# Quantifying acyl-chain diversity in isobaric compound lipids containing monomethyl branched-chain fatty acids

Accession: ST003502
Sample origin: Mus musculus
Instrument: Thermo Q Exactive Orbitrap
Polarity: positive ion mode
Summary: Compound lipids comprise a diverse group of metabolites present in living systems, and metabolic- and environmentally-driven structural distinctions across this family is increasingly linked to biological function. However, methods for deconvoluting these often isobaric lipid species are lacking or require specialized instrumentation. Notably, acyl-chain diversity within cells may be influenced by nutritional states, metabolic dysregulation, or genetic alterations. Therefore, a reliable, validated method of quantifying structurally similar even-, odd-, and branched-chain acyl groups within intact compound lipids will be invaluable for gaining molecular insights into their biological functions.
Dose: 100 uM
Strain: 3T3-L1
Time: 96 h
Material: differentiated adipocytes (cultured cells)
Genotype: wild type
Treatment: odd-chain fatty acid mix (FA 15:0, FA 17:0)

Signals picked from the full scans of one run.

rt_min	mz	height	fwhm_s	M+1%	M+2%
14.21	874.786	3.4e5	1	67	-
14.21	862.785	3.2e5	2	58	-
14.21	825.694	2.9e5	4	53	-
14.21	792.707	2.9e5	1	50	-
14.21	385.234	2.9e5	84	-	-
14.30	821.741	3.0e5	2	-	-
14.33	822.753	1.1e6	1	53	-
14.33	848.769	1.0e6	1	62	-
14.33	850.784	9.9e5	1	59	-
14.33	820.738	9.8e5	1	59	-
14.33	876.800	5.3e5	1	60	-
14.33	846.754	4.9e5	1	62	-
14.33	824.767	4.7e5	1	50	13
14.33	836.769	4.1e5	1	58	-
14.33	878.815	3.7e5	1	58	26
14.33	818.722	3.6e5	1	58	-
14.33	864.800	3.4e5	1	53	-
14.33	862.785	3.0e5	1	61	-
14.33	794.722	2.8e5	1	56	-
14.43	822.753	1.3e6	1	53	-
14.43	848.768	1.3e6	1	57	-
14.43	820.737	1.2e6	1	56	-
14.43	850.784	1.1e6	1	60	-
14.43	876.800	6.3e5	1	58	-
14.43	824.767	6.1e5	1	55	14
14.43	846.753	5.5e5	1	63	-
14.43	836.769	5.4e5	1	50	-
14.43	878.814	5.0e5	1	52	22
14.43	864.799	4.2e5	1	60	28
14.43	818.722	4.0e5	1	62	-
14.43	834.753	3.9e5	1	53	-
14.43	794.722	3.5e5	1	51	-
14.43	862.784	3.4e5	1	58	-
14.43	874.784	3.3e5	1	55	-
14.43	792.707	2.9e5	1	55	-
14.52	820.737	2.6e6	2	57	-
14.52	822.752	2.2e6	2	57	-
14.52	848.768	1.8e6	2	57	-
14.52	732.552	1.3e6	1	40	-
14.52	850.783	1.2e6	2	53	25
14.52	818.722	1.2e6	2	51	-
14.52	354.409	1.1e6	2	-	-
14.52	846.753	1.0e6	2	59	-
14.52	794.721	8.7e5	2	54	-
14.52	760.583	7.9e5	1	-	-
14.52	792.706	7.2e5	2	64	-
14.52	836.768	6.7e5	2	59	-
14.52	834.752	6.1e5	2	44	-
14.52	565.566	5.8e5	1	-	-
14.52	876.800	5.6e5	2	62	-
14.52	874.785	4.1e5	2	64	-
14.52	862.784	3.5e5	2	68	-
14.52	864.799	3.4e5	2	52	-
14.52	808.737	3.4e5	2	46	-
14.52	663.452	3.0e5	2	54	-
14.52	746.566	2.9e5	2	45	-
14.62	822.753	5.2e5	3	54	-
14.62	820.738	4.5e5	3	55	-
14.62	848.769	4.5e5	2	75	-
14.62	850.784	4.2e5	3	-	-
14.64	391.310	3.3e5	12	31	-
14.65	805.549	8.5e5	10	-	-
14.69	822.753	1.2e6	2	57	-
14.69	820.737	1.2e6	2	57	-
14.69	848.768	1.2e6	2	53	-
14.69	850.784	1.0e6	2	51	-
14.69	209.080	5.8e5	13	-	-
14.69	846.752	5.4e5	2	58	-
14.69	818.722	4.6e5	2	49	-
14.69	836.769	4.6e5	2	51	-
14.69	794.722	4.5e5	2	45	29
14.69	876.800	4.2e5	2	45	-
14.69	864.800	3.0e5	2	55	-
14.69	834.754	3.0e5	2	-	-
14.69	874.784	2.9e5	2	71	-
14.70	430.243	8.3e5	16	-	-
14.70	261.148	4.1e5	13	-	-
14.75	822.753	8.3e5	1	54	-
14.75	820.737	8.1e5	1	-	-
14.75	848.768	7.7e5	1	62	-
14.75	850.784	7.0e5	1	-	-
14.75	824.767	4.0e5	1	56	-
14.75	876.800	3.3e5	2	-	-
14.75	846.753	3.2e5	2	-	-
14.75	818.722	3.0e5	2	67	-
14.75	836.768	2.9e5	1	-	-
14.75	794.721	2.8e5	1	-	-
14.87	822.753	6.8e5	1	54	-
14.87	820.738	5.8e5	1	58	-
14.87	850.784	5.6e5	1	55	-
14.87	848.769	5.3e5	1	68	-
14.87	824.767	3.4e5	1	52	-
14.87	876.800	3.1e5	1	56	-
14.87	846.754	2.8e5	1	55	-
14.93	371.315	2.2e6	8	24	3
14.93	393.296	8.4e5	7	26	5
14.94	416.373	1.7e6	8	27	-
14.94	259.190	3.5e5	9	-	-
15.04	848.769	3.1e5	3	53	-
15.04	820.738	2.8e5	3	49	-
15.10	848.768	3.9e5	3	-	-
15.10	850.784	3.7e5	2	-	-
15.10	820.738	3.6e5	3	71	-
15.10	822.753	3.5e5	2	-	-
15.14	701.618	4.2e5	8	48	-
15.18	848.769	6.0e5	2	-	-
15.18	822.753	5.5e5	2	-	-
15.18	850.784	5.1e5	2	-	-
15.18	820.738	4.8e5	2	-	-
15.18	824.767	3.0e5	2	-	-
15.23	702.213	1.1e6	9	64	49
15.26	822.752	9.7e5	2	51	-
15.26	820.737	8.8e5	2	55	-
15.26	848.769	8.5e5	2	50	-
15.26	850.784	7.4e5	2	64	-
15.26	824.768	4.3e5	2	55	-
15.26	846.753	3.9e5	2	-	-
15.26	876.800	3.7e5	2	56	-
15.26	836.768	3.6e5	2	-	-
15.26	794.722	2.8e5	3	47	-
15.28	722.430	5.3e5	8	46	-
15.28	708.414	5.1e5	7	48	10
15.29	666.368	5.0e5	8	47	-
15.31	621.310	5.3e5	8	-	-
15.31	423.329	3.0e5	109	-	-
15.37	822.753	1.9e6	1	56	-
15.37	820.738	1.6e6	1	59	-
15.37	850.784	1.4e6	1	59	28
15.37	848.769	1.4e6	1	63	-
15.37	846.754	6.9e5	1	53	-
15.37	876.800	6.8e5	1	59	-
15.37	836.769	6.2e5	1	54	-
15.37	818.723	5.3e5	1	64	-
15.37	864.800	4.8e5	1	49	26
15.37	834.753	4.8e5	1	40	-
15.37	794.721	4.5e5	1	64	-
15.37	874.784	4.2e5	1	53	-
15.37	862.785	3.8e5	1	55	-
15.37	878.815	3.8e5	1	45	-
15.37	792.707	3.5e5	1	48	-
15.39	391.310	3.3e5	30	30	-
15.45	820.738	9.3e5	2	49	-
15.45	822.753	8.6e5	2	60	-
15.45	848.769	7.4e5	2	57	-
15.45	850.784	7.3e5	2	53	-
15.45	846.754	3.7e5	2	55	-
15.45	876.800	3.5e5	3	-	-
15.45	836.769	3.0e5	3	73	-
15.45	368.424	6.6e5	9	-	-
15.47	805.549	1.0e6	84	-	-
15.52	822.753	7.3e5	2	58	-
15.52	848.769	6.4e5	2	59	-
15.52	846.753	3.2e5	2	-	-
15.52	876.800	3.0e5	2	62	-
15.52	438.348	1.3e6	148	-	-
15.52	850.784	6.3e5	2	54	-
15.52	820.738	5.9e5	2	61	-
15.55	371.315	3.7e5	77	-	-
15.56	280.162	1.1e6	202	-	-
15.56	422.326	1.1e6	138	-	-
15.65	479.392	1.3e6	246	-	-
15.65	391.263	3.6e5	19	-	-
15.66	393.289	2.1e6	180	12	-
15.66	430.243	9.4e5	98	-	-
15.70	391.257	3.7e5	119	-	-
15.70	822.753	4.6e5	3	67	-
15.70	850.784	4.5e5	1	69	-
15.70	820.737	4.2e5	1	58	-
15.70	848.769	4.0e5	1	58	-
15.75	848.769	2.9e5	1	-	-
15.77	822.753	8.2e5	1	54	-
15.77	820.738	8.0e5	2	62	-
15.77	848.769	6.9e5	1	57	-
15.77	850.784	6.7e5	1	64	-
15.77	824.768	4.3e5	2	48	-
15.77	846.753	3.5e5	1	65	-
15.77	876.800	3.4e5	1	-	-
15.77	836.769	3.3e5	1	47	-
15.77	794.722	2.8e5	2	49	-
15.77	818.723	2.8e5	2	-	-
15.82	822.753	2.7e6	2	53	-
15.82	820.738	2.6e6	2	56	-
15.82	848.769	1.9e6	2	62	-
15.82	846.753	1.1e6	3	52	-
15.82	818.722	1.1e6	2	59	-
15.82	794.722	8.8e5	2	52	-
15.82	836.769	8.3e5	2	64	-
15.82	876.800	6.9e5	2	63	-
15.82	792.707	6.8e5	2	54	-
15.82	834.754	6.6e5	2	51	-
15.82	808.737	4.2e5	2	48	-
15.82	796.738	4.0e5	3	-	-
15.82	410.471	3.1e5	2	-	-
15.83	850.784	1.6e6	2	58	26
15.83	874.785	5.5e5	2	53	-
15.83	864.800	4.8e5	3	65	-
15.83	862.785	4.4e5	3	59	-
15.83	368.424	3.5e5	52	-	-
15.86	312.325	2.8e5	6	26	-
15.91	822.753	1.0e6	2	52	-
15.91	820.738	9.6e5	2	55	-
15.91	848.769	7.4e5	2	56	-
15.91	850.784	6.5e5	2	60	-
15.91	818.722	4.1e5	2	50	-
15.91	846.753	4.0e5	2	-	-
15.91	836.769	3.6e5	2	44	-
15.91	794.721	3.3e5	2	57	-
15.91	876.800	3.2e5	2	60	-
15.96	822.753	5.5e5	2	-	-
15.96	848.769	5.2e5	2	50	-
15.96	850.784	4.6e5	2	55	-
15.96	820.738	4.4e5	2	68	-
16.20	824.767	2.7e6	1	50	15
16.20	846.754	2.4e6	1	61	-
16.20	818.723	2.0e6	1	57	-
16.20	836.769	2.0e6	1	56	-
16.20	876.800	2.0e6	1	56	-
16.20	794.722	1.7e6	1	51	-
16.20	834.754	1.4e6	2	58	-
16.20	864.800	1.3e6	1	57	24
16.20	792.707	1.2e6	2	56	-
16.20	874.784	1.2e6	1	68	-
16.20	878.815	1.2e6	2	49	22
16.20	862.784	1.1e6	1	56	-
16.20	838.783	1.0e6	2	-	-
16.20	796.737	9.0e5	1	-	-
16.20	808.738	8.9e5	2	49	-
16.20	829.797	5.7e5	2	47	-
16.20	890.816	4.9e5	2	54	-
16.20	827.708	4.1e5	2	58	-
16.20	827.781	4.1e5	2	-	-
16.20	902.815	4.1e5	2	59	-
16.20	904.830	3.8e5	2	64	-
16.20	855.812	3.7e5	1	-	-
16.20	825.693	3.6e5	2	71	-
16.20	853.725	3.3e5	2	61	-
16.20	892.831	2.9e5	2	65	-
16.20	549.487	2.9e5	2	-	-
16.20	860.769	2.9e5	2	69	-
16.20	844.738	2.8e5	3	-	-
16.28	822.753	1.4e6	3	51	-
16.28	820.738	1.2e6	3	65	-
16.28	848.769	1.1e6	3	59	-
16.28	850.784	1.0e6	3	-	-
16.28	846.754	5.4e5	3	66	-
16.28	818.723	4.8e5	3	59	-
16.28	836.769	4.7e5	3	56	-
16.28	876.800	4.3e5	3	65	-
16.28	794.722	4.1e5	3	59	-
16.28	834.754	3.6e5	2	43	-
16.28	852.797	3.0e5	3	-	-
16.28	864.800	2.9e5	3	-	-
16.28	792.706	2.9e5	3	-	-
16.28	862.785	2.8e5	3	-	-
16.32	822.753	2.1e6	1	59	-
16.32	820.738	1.8e6	1	55	-
16.32	848.769	1.8e6	1	53	-
16.32	850.784	1.5e6	1	56	-
16.32	846.754	7.7e5	1	56	-
16.32	836.769	7.2e5	1	54	-
16.32	818.723	6.2e5	1	65	-
16.32	876.801	6.0e5	2	69	-
16.32	794.722	5.7e5	1	59	-
16.32	862.784	4.5e5	1	61	-
16.32	834.754	4.5e5	2	69	-
16.32	864.800	4.4e5	2	65	29
16.32	874.785	4.4e5	1	63	-
16.32	792.707	3.8e5	1	50	-
16.32	796.737	2.9e5	1	54	-
16.39	822.753	1.1e6	2	53	-
16.39	820.738	9.7e5	2	58	-
16.39	849.773	6.0e5	2	-	-
16.39	846.754	5.1e5	2	-	-
16.39	818.723	4.0e5	2	-	-
16.39	794.722	3.6e5	2	-	-
16.45	801.552	9.9e5	6	52	-
16.45	822.481	4.7e5	7	60	20
16.46	829.585	4.7e5	6	62	-
16.46	219.174	3.6e5	7	19	-
16.47	820.738	1.3e6	1	48	-
16.47	822.753	1.2e6	1	52	-
16.47	848.769	1.1e6	1	57	-
16.47	850.785	7.8e5	1	63	-
16.47	824.768	5.5e5	1	51	-
16.47	846.754	5.0e5	1	59	-
16.47	818.723	4.6e5	1	57	-
16.47	836.769	4.2e5	1	57	-
16.47	876.800	4.2e5	1	53	-
16.47	794.723	3.4e5	1	-	-
16.47	792.706	3.3e5	1	-	-
16.47	834.754	3.1e5	1	56	-
16.51	776.232	1.5e6	6	72	55
16.52	822.753	1.3e6	1	57	-
16.52	820.738	1.1e6	1	57	-
16.52	848.769	9.8e5	1	53	-
16.52	850.784	9.7e5	1	59	28
16.52	824.768	6.6e5	1	50	14
16.52	836.769	4.7e5	2	58	-
16.52	846.754	4.6e5	2	57	-
16.52	876.800	4.3e5	2	-	-
16.52	794.722	3.9e5	2	49	-
16.52	818.723	3.9e5	2	-	-
16.52	834.754	3.1e5	2	57	-
16.52	864.800	3.0e5	2	-	-
16.52	862.785	2.9e5	2	56	-
16.63	822.754	9.7e5	1	53	-
16.63	848.770	7.9e5	2	55	-
16.63	850.785	7.7e5	2	50	27
16.63	820.739	7.2e5	2	57	-
16.63	836.770	3.7e5	1	48	-
16.63	818.723	3.1e5	1	44	-
16.64	876.801	3.5e5	2	66	-
16.64	846.754	3.2e5	1	65	-
16.66	451.361	1.1e6	223	-	-
16.66	822.754	8.2e5	2	-	-
16.66	820.738	7.2e5	2	-	-
16.72	435.321	1.1e6	190	-	-
16.72	441.297	3.7e5	59	-	-
16.74	822.754	9.2e5	1	55	-
16.74	848.770	7.6e5	1	-	-
16.74	850.785	7.4e5	1	-	-
16.74	820.738	7.2e5	1	58	-
16.74	824.768	4.6e5	1	44	-
16.74	876.800	3.8e5	1	-	-
16.74	846.753	3.1e5	1	55	-
16.75	338.341	3.3e5	7	-	-
16.80	822.754	1.3e6	2	56	-
16.80	850.785	1.2e6	4	50	24
16.80	848.770	1.1e6	4	57	-
16.80	820.738	1.0e6	4	62	-
16.80	824.768	6.9e5	2	47	13
16.80	876.801	5.5e5	4	61	-
16.80	846.754	4.8e5	2	56	-
16.80	836.769	4.3e5	4	62	-
16.80	818.723	4.1e5	4	62	-
16.80	864.801	3.6e5	4	52	29
16.80	878.815	3.6e5	3	50	25
16.80	794.722	3.6e5	4	48	-
16.80	862.785	3.0e5	4	58	-
16.80	834.754	2.9e5	4	54	-
16.94	850.785	5.6e5	4	-	-
16.94	821.742	2.9e5	4	-	-
17.01	399.346	3.4e5	105	-	-
17.02	848.770	5.6e5	1	-	-
17.02	820.738	4.7e5	1	61	-
17.02	876.801	3.0e5	1	52	-
17.02	824.768	3.0e5	1	56	-
17.07	822.754	1.4e6	1	50	-
17.07	848.770	1.3e6	1	56	-
17.07	850.785	1.3e6	1	59	-
17.07	820.738	1.2e6	1	53	-
17.07	824.768	8.1e5	1	42	15
17.07	876.801	6.5e5	1	60	-
17.07	836.769	5.4e5	1	62	-
17.07	846.754	5.2e5	1	61	-
17.07	878.815	5.1e5	1	42	25
17.07	864.800	4.7e5	1	53	-
17.07	818.723	3.8e5	1	54	-
17.07	794.723	3.8e5	1	61	-
17.07	862.785	3.7e5	1	57	-
17.07	834.754	3.5e5	1	59	-
17.07	874.785	3.1e5	1	70	-
17.08	827.709	2.9e5	2	57	-
17.12	822.754	6.2e5	1	60	-
17.12	850.785	5.9e5	2	63	-
17.12	848.770	5.5e5	2	60	-
17.12	820.738	5.1e5	1	56	-
17.12	824.768	3.6e5	1	52	-
17.12	876.801	2.8e5	2	67	-
17.22	850.785	6.5e5	4	-	-
17.22	849.774	3.9e5	3	-	-
17.22	821.742	3.7e5	3	-	-
17.22	846.754	2.9e5	3	63	-
17.24	822.754	7.7e5	3	52	-
17.24	820.738	6.0e5	4	-	-
17.24	848.770	5.6e5	3	-	-
17.24	824.768	3.4e5	3	50	-
17.24	851.789	3.4e5	3	58	-
17.34	822.754	3.9e5	3	59	-
17.34	848.770	3.5e5	3	60	-
17.34	850.785	3.9e5	2	53	-
17.34	820.738	3.1e5	2	60	-
17.43	822.754	2.6e6	2	52	-
17.43	820.739	2.2e6	2	54	-
17.43	848.770	2.0e6	2	58	-
17.43	850.785	2.0e6	2	55	-
17.43	824.768	1.2e6	2	47	14
17.43	836.769	9.4e5	2	54	-
17.43	876.800	8.8e5	2	64	-
17.43	846.754	8.5e5	2	58	-
17.43	818.723	6.8e5	2	56	-
17.43	878.815	6.6e5	2	52	22
17.43	864.800	6.6e5	2	58	-
17.43	794.723	6.0e5	2	57	-
17.43	834.754	5.9e5	2	59	-
17.43	862.786	5.6e5	2	57	-
17.43	874.785	5.2e5	2	59	-
17.43	838.784	4.6e5	2	44	-
17.43	792.707	4.1e5	2	48	-
17.43	825.694	4.0e5	2	55	-
